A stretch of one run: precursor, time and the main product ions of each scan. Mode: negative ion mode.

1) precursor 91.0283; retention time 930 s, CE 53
(50.5371 88)
(57.5566 87)
(68.7949 93)
(68.9213 100)
(75.1428 95)

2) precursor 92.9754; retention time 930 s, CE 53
(65.0145 100)
(80.7954 59)
(87.4456 63)

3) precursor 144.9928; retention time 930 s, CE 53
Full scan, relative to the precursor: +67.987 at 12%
(80.9963 97)
(91.9914 100)
(126.7201 65)

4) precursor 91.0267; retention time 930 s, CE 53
(56.8877 83)
(76.2327 89)
(78.9663 100)

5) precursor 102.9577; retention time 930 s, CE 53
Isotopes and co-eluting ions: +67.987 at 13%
(59.0139 78)
(60.0971 74)
(69.8768 76)
(91.6678 89)
(91.9923 100)
(98.0844 78)

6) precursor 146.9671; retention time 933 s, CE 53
(61.9883 100)

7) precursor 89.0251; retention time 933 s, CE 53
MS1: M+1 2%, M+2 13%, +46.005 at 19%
(60.2497 2)
(71.9342 2)
(81.5500 3)
(84.1322 3)
(89.0251 100)

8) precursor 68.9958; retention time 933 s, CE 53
(65.6627 100)
(67.4510 93)

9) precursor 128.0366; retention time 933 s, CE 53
(59.4955 16)
(60.4177 19)
(64.7156 18)
(67.0090 24)
(69.9381 19)
(128.0370 100)

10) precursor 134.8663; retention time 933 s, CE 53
(65.0146 40)
(66.0097 17)
(80.9770 6)
(82.0908 7)
(89.0250 14)
(91.9901 10)
(92.0262 100)
(134.8668 90)

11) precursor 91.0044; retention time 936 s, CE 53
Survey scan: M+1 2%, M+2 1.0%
(53.4142 100)
(56.6274 89)
(68.9067 81)
(76.2758 85)

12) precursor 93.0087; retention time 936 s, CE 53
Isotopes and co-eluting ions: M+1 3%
(63.0737 59)
(65.0145 66)
(93.0105 100)

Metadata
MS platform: Thermo Q Exactive Orbitrap
Sample: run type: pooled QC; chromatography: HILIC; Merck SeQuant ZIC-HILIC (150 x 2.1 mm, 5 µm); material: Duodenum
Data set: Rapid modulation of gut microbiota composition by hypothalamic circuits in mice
